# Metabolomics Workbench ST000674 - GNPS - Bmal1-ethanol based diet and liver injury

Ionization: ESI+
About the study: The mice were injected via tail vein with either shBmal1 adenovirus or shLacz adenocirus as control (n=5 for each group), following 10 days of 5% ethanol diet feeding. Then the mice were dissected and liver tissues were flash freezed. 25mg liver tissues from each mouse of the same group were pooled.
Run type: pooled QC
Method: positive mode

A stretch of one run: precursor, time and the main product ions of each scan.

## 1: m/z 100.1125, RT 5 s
mz,intensity
53.041,92
55.055,1000
83.084,840
100.110,804

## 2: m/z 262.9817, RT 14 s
mz,intensity
82.997,103
101.008,176
104.993,427
143.020,160
143.056,203
161.030,39
161.080,13
180.976,166
203.036,29
203.077,315
203.116,308
218.889,46
218.935,15
262.980,1000

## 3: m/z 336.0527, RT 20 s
mz,intensity
71.037,142
88.061,103
105.091,45
124.033,20
124.040,18
141.061,52
177.036,1000
194.066,31
230.036,94
233.023,39
258.020,23
283.042,95
286.009,68
302.105,86
318.684,13
319.047,13
319.072,46
336.049,74

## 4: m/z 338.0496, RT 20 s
mz,intensity
71.039,256
73.035,28
88.065,240
90.063,39
105.088,67
107.091,29
124.039,74
141.063,76
177.043,1000
179.040,954
194.070,62
196.062,62
230.040,17
232.048,78
249.065,18
285.043,428
336.060,41
338.052,56

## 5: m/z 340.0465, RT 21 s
mz,intensity
71.039,122
73.036,59
88.065,85
90.061,61
107.087,19
126.036,28
143.064,45
149.023,46
177.044,282
179.040,1000
181.036,311
232.049,69
234.044,60
249.067,20
252.952,20
285.048,82
287.044,134
340.048,53

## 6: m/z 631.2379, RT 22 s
mz,intensity
244.952,85
269.002,74
284.114,49
299.138,472
315.097,169
384.924,38
408.972,33
466.993,42
467.046,42
490.965,51
512.203,125
513.201,127
513.219,127
571.232,39
595.221,32
613.222,227
614.242,40
631.243,1000

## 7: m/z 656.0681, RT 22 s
mz,intensity
104.996,218
112.896,151
114.894,171
186.995,218
244.951,1000
245.958,167
262.983,345
269.001,948
270.004,233
284.966,240
299.008,184
409.958,503
433.993,296
434.013,148
490.944,157
491.941,315
491.975,472
516.012,161

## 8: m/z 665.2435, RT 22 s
mz,intensity
255.058,75
260.925,80
284.976,53
298.099,72
315.131,50
418.858,57
419.072,57
443.147,98
501.034,153
515.010,63
529.209,136
582.962,84
605.099,52
605.231,131
627.214,101
629.216,57
647.230,186
665.246,1000

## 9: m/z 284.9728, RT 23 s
mz,intensity
104.989,44
112.891,77
120.962,519
186.988,43
202.962,1000

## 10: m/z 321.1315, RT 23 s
mz,intensity
96.926,20
98.920,6
112.897,7
136.940,53
138.938,440
140.937,191
178.920,16
220.943,245
222.940,152
222.990,46
223.077,46
235.036,51
236.927,14
238.881,10
238.910,136
260.926,35
276.897,20
321.131,1000

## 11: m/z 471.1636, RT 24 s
mz,intensity
136.939,24
166.948,10
192.972,6
208.009,11
234.919,7
275.005,9
290.982,6
291.043,11
291.070,34
306.905,10
307.015,161
316.921,10
330.956,6
372.987,16
373.050,15
373.095,6
389.016,9
471.162,1000

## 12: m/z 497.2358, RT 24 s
mz,intensity
136.940,849
202.971,18
218.942,580
234.917,410
300.947,250
316.919,960
317.064,11
332.893,167
398.921,308
414.900,84
436.972,10
480.914,15
497.234,1000

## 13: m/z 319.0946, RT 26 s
mz,intensity
94.929,43
122.924,24
136.940,591
138.938,1000
138.996,10
160.901,13
176.932,11
218.943,237
220.902,42
220.941,497
233.034,11
234.916,46
236.915,274
274.908,73
319.096,393

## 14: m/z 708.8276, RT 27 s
mz,intensity
136.941,202
218.942,174
234.916,464
283.046,112
316.919,488
316.935,102
323.134,155
332.895,669
414.896,732
425.130,424
430.872,215
453.157,217
453.179,98
512.848,117
512.879,516
528.841,238
610.816,156
610.852,1000

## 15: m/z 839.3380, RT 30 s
mz,intensity
425.135,461
453.166,1000
839.336,130

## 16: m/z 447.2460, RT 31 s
mz,intensity
59.064,106
60.065,19
60.073,20
105.072,23
106.072,19
120.093,23
133.066,70
136.934,19
283.046,43
327.090,50
365.122,20
387.113,28
387.177,33
388.185,54
411.166,21
429.187,34
430.191,99
447.242,1000

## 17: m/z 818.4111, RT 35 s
mz,intensity
105.071,14
119.086,109
135.081,28
267.122,21
281.138,56
295.116,14
387.179,266
397.199,17
404.204,142
415.210,1000
432.236,476
818.405,215

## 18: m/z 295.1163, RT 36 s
mz,intensity
79.051,56
81.073,14
93.070,15
97.031,93
103.051,48
105.072,48
123.078,52
127.036,80
133.064,1000
149.028,211
151.079,19
151.113,39
162.107,60
231.211,167
249.233,99
277.106,52
277.213,131

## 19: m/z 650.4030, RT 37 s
mz,intensity
119.085,47
135.082,13
203.140,18
219.173,666
281.140,14
415.209,125
432.238,24
437.192,14
453.169,7
454.173,10
650.400,1000

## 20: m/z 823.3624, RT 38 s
mz,intensity
409.160,199
437.193,1000
453.163,24
823.362,285

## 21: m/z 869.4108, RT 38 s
mz,intensity
453.166,300
454.170,387
455.166,1000

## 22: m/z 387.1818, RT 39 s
mz,intensity
69.037,19
77.040,26
79.058,20
83.051,18
105.071,423
119.052,36
121.065,117
129.050,17
133.063,16
147.064,26
175.016,253
227.048,26
231.082,36
267.114,18
275.067,80
331.129,622
369.190,33
387.185,1000

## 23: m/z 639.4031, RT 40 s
mz,intensity
100.117,14
119.084,39
135.073,11
135.079,18
224.174,23
225.139,27
225.155,18
225.195,1000
325.129,11
415.208,124
437.181,32
437.198,19
453.163,45
454.178,13
535.168,14
535.183,63
639.401,185

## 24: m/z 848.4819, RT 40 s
mz,intensity
119.086,159
120.089,66
135.081,40
136.085,16
281.138,64
282.142,44
283.144,18
295.118,16
296.120,13
397.201,11
398.205,17
399.208,11
415.211,686
416.215,1000
417.218,663
432.237,316
433.241,464
434.244,325

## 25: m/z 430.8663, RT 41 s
mz,intensity
81.071,88
98.988,73
119.086,562
127.038,55
133.061,178
133.073,112
208.962,352
279.124,135
280.132,204
297.124,140
297.147,84
318.916,130
320.914,261
395.295,242
413.186,99
414.214,297
415.203,463
415.222,1000

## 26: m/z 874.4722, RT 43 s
mz,intensity
119.086,55
135.080,10
281.138,23
415.211,356
432.237,29
443.205,110
460.268,1000

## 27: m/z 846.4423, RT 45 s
mz,intensity
119.086,114
135.081,40
281.138,96
295.117,25
397.201,28
415.209,1000
432.237,328
846.438,128

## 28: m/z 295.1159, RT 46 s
mz,intensity
105.072,122
133.064,1000
151.079,49
165.027,102
247.089,62
259.212,64
277.213,317
277.224,66
295.120,640

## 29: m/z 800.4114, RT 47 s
mz,intensity
119.086,101
135.080,26
281.138,64
295.118,12
313.119,124
369.181,532
386.208,274
397.201,29
415.211,1000
432.238,241
783.375,13
800.407,217

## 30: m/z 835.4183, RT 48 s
mz,intensity
287.148,31
420.220,18
421.219,1000
437.192,128
835.418,501

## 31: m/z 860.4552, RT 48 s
mz,intensity
119.087,81
133.102,59
135.080,18
281.139,38
295.116,14
295.154,28
309.129,12
411.181,14
415.208,193
429.227,1000
432.236,42
437.190,19
446.199,12
446.253,568
453.156,14
474.277,36
617.171,12
860.458,258

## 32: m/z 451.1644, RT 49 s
mz,intensity
83.052,26
147.019,21
165.029,32
175.013,98
181.026,43
275.072,75
321.024,31
321.917,25
331.130,299
339.033,25
377.089,136
387.188,140
391.159,26
395.100,322
433.151,116
433.882,76
434.163,35
451.161,1000

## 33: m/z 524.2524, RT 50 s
mz,intensity
165.031,11
175.015,17
275.065,12
321.029,10
331.129,140
339.035,20
377.090,67
387.192,88
395.101,208
433.152,84
451.162,1000
507.225,70
524.252,136

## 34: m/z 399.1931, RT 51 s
mz,intensity
57.072,32
83.054,46
98.979,42
119.086,126
147.080,21
175.016,123
175.057,34
199.073,153
220.125,38
227.044,157
256.953,27
256.968,149
283.099,57
287.067,380
299.152,88
338.974,357
343.127,1000
399.194,853

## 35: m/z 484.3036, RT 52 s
mz,intensity
88.077,14
88.114,362
100.111,16
133.067,11
135.116,13
147.121,12
315.229,12
333.278,19
371.332,13
385.331,16
389.340,45
403.330,17
403.356,60
413.336,106
431.352,186
449.360,201
467.372,132
484.305,1000

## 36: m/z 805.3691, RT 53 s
mz,intensity
391.185,175
407.188,11
421.213,29
437.193,1000
805.367,297

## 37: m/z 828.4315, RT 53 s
mz,intensity
119.086,170
135.081,30
207.104,26
217.123,23
247.132,23
263.127,184
369.185,25
397.201,1000
414.227,940
414.270,27
415.211,370
432.235,184
437.189,79
438.199,82
460.266,118
530.208,31
617.177,28
828.432,381

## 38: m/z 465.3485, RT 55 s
mz,intensity
59.066,289
59.079,98
69.050,186
97.077,94
133.065,110
175.012,127
322.159,172
349.097,805
405.147,385
405.168,1000
405.196,514
407.173,129
411.337,194
429.345,264
447.334,395
447.360,405
448.207,811
465.353,241

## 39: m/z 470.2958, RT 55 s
mz,intensity
74.098,1000
88.080,161
88.111,261
89.063,121
93.072,41
102.131,216
133.085,173
327.199,813
389.344,253
389.362,127
417.341,262
435.346,625
453.310,182
453.336,795
453.359,892

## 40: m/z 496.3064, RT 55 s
mz,intensity
83.086,21
100.113,209
119.085,29
197.194,55
263.129,18
365.130,29
397.204,110
410.176,23
433.352,31
436.139,47
436.181,31
436.241,24
437.182,107
437.204,82
443.355,16
461.367,24
479.343,164
496.303,1000

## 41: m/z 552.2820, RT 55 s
mz,intensity
231.073,19
321.024,44
331.131,108
369.183,18
377.078,26
377.102,33
387.188,73
395.101,236
433.158,99
437.193,32
451.129,40
451.163,1000
496.237,58
499.382,62
517.384,18
535.265,29
535.389,47
552.277,818

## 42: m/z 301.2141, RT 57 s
mz,intensity
88.113,27
129.070,43
131.088,45
132.934,62
151.112,23
157.101,30
180.977,1000
185.096,24
188.997,46
231.139,29
240.987,140
241.033,155
241.200,37
241.223,29
245.061,30
283.177,32
283.255,24
284.166,69

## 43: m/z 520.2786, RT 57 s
mz,intensity
88.113,57
119.087,11
184.073,35
217.099,92
353.185,43
417.212,10
438.187,70
447.175,124
503.233,1000
503.290,11

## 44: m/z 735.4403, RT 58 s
mz,intensity
230.249,44
231.250,22
321.240,172
365.137,22
422.190,15
423.160,118
423.222,17
435.178,12
437.139,22
437.193,1000
615.164,11
616.172,69
617.183,332
673.269,11
675.176,14
675.213,24
675.238,56
735.441,231

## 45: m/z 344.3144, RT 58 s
mz,intensity
98.986,168
105.035,48
152.065,42
153.070,52
163.075,162
164.078,203
174.992,142
215.028,112
228.088,37
250.999,177
277.224,50
295.225,66
309.241,64
309.280,43
327.011,320
327.077,1000
327.180,70
344.318,253

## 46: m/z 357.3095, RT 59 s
mz,intensity
59.063,848
119.089,89
129.071,154
227.049,123
228.053,328
284.111,343
284.127,91
298.161,258
340.173,1000
357.315,564

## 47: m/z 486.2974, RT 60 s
mz,intensity
88.114,339
100.115,53
118.121,41
119.088,82
133.102,26
135.071,79
189.128,21
397.338,60
415.351,162
423.344,31
433.347,24
433.366,185
441.228,16
469.241,99
469.259,181
484.749,67
486.292,1000

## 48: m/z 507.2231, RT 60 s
mz,intensity
111.093,91
227.126,196
331.127,394
339.031,479
339.260,639
387.018,256
451.166,1000
507.217,976

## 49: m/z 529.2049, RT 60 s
mz,intensity
59.060,12
231.250,18
316.242,14
409.173,96
417.096,24
473.147,1000
512.401,18
529.203,525

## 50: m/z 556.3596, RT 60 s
mz,intensity
89.060,19
100.111,66
104.112,26
119.083,48
161.135,51
230.253,45
261.114,28
263.131,28
305.164,22
371.227,69
371.302,24
439.253,20
457.252,88
483.182,45
497.209,53
521.425,185
539.443,37
556.361,1000

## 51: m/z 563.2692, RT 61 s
mz,intensity
59.064,103
335.130,41
503.289,20
503.320,20
563.268,1000

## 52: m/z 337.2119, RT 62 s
mz,intensity
59.063,152
59.073,33
119.084,19
133.065,89
159.117,44
181.101,23
187.100,24
216.952,124
256.956,19
279.099,29
302.212,50
337.211,1000

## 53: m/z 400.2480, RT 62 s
mz,intensity
83.050,13
88.076,36
88.085,15
88.114,1000
119.086,76
133.065,234
144.096,15
157.103,45
159.118,80
169.100,65
187.111,137
199.074,10
233.116,278
337.179,64
383.182,66
400.247,348

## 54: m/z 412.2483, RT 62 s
mz,intensity
55.056,36
83.088,115
88.117,28
99.096,82
100.113,1000
119.090,25
133.062,74
145.106,18
245.115,71
359.296,175
371.159,43
377.307,183
395.307,180
412.252,973

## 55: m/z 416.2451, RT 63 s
mz,intensity
74.098,37
83.054,79
88.117,41
119.085,802
119.107,39
120.088,343
133.064,75
136.084,51
264.136,69
265.144,118
279.122,103
287.072,135
299.169,38
343.130,638
371.196,111
375.189,42
399.195,1000
399.250,166

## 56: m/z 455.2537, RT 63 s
mz,intensity
59.064,315
335.139,10
337.204,10
437.334,45
455.251,1000

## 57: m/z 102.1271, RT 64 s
mz,intensity
58.070,71
60.048,1000
60.084,156
72.084,12
74.099,40
102.130,846

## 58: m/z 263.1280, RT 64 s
mz,intensity
69.037,84
83.000,394
95.050,171
101.009,471
101.949,87
104.992,153
105.067,44
129.055,33
133.062,329
135.080,50
143.019,230
143.057,751
161.063,73
203.073,175
203.084,92
203.109,483
221.085,64
263.125,1000

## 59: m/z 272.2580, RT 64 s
mz,intensity
57.068,14
100.076,155
135.082,21
149.130,18
157.093,14
191.087,88
205.155,21
219.213,56
223.167,16
237.129,45
237.182,22
237.226,28
254.212,23
254.242,49
254.253,26
255.196,23
255.231,161
272.256,1000

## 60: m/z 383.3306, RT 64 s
mz,intensity
59.063,35
81.072,9
133.062,55
180.980,14
187.111,28
231.102,16
249.097,8
278.970,17
301.141,499
322.994,101
323.213,53
325.275,9
325.290,41
327.147,37
383.331,1000

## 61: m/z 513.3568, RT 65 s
mz,intensity
58.072,15
59.063,8
99.094,12
117.102,16
184.076,14
207.173,19
410.283,27
453.150,43
460.382,43
469.360,51
469.384,44
495.157,45
513.354,1000

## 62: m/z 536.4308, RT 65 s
mz,intensity
105.070,192
133.064,147
223.169,77
277.208,86
279.123,153
337.025,72
393.084,447
399.172,117
399.188,141
403.285,96
449.149,532
465.377,137
466.176,90
483.362,105
483.390,94
501.389,452
519.232,1000
519.401,184

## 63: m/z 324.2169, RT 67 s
mz,intensity
57.071,11
57.079,14
59.066,11
113.071,15
145.094,22
149.024,300
165.091,24
201.045,20
205.084,140
240.132,29
265.116,23
279.089,62
279.161,433
279.183,8
306.221,8
324.217,1000

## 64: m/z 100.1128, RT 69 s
mz,intensity
53.005,18
53.049,27
55.059,967
58.069,103
58.080,19
59.071,19
83.089,744
100.115,1000

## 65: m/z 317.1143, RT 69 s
mz,intensity
98.970,42
152.926,103
196.920,156
196.955,117
246.231,44
256.965,505
282.252,94
300.263,24
317.116,1000

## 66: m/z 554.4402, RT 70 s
mz,intensity
197.150,42
223.173,56
274.279,50
279.232,104
343.259,111
363.296,50
373.274,131
389.334,89
391.350,45
409.299,137
413.265,46
437.203,63
465.364,154
481.165,132
483.376,74
501.390,461
519.402,1000
537.409,564

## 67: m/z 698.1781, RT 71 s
mz,intensity
301.141,20
498.135,25
521.144,89
521.169,19
535.181,20
579.152,47
594.164,204
617.183,14
638.157,1000
638.255,85
656.164,91
656.182,14
698.178,599

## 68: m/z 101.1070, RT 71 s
mz,intensity
56.060,128
59.064,444
60.048,19
84.089,56
101.110,1000

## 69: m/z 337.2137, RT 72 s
mz,intensity
59.064,1000
98.976,73
131.043,42
133.068,158
157.102,115
159.112,150
216.949,202
278.888,31
279.083,153

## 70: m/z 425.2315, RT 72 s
mz,intensity
59.065,36
119.084,202
133.067,1000
177.127,185
187.106,444
215.032,204
249.116,146
282.971,78
291.164,474
390.303,366
408.327,281

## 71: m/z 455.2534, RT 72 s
mz,intensity
59.063,530
119.089,142
279.260,29
395.128,51
395.146,34
401.360,68
419.366,70
455.249,1000

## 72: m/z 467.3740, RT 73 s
mz,intensity
83.087,31
121.104,47
134.074,60
244.137,27
347.085,96
389.343,135
407.169,259
413.339,209
413.351,105
414.304,35
431.356,389
432.311,338
449.349,436
449.369,400
450.336,145
467.368,1000

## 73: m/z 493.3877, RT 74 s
mz,intensity
271.201,226
333.283,63
415.354,629
420.238,316
429.378,71
433.155,500
433.184,71
433.272,1000
439.359,396
457.363,807
475.381,801
476.301,449

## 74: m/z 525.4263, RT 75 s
mz,intensity
59.063,331
111.090,175
283.195,70
362.278,237
465.237,90
482.228,638
525.430,1000
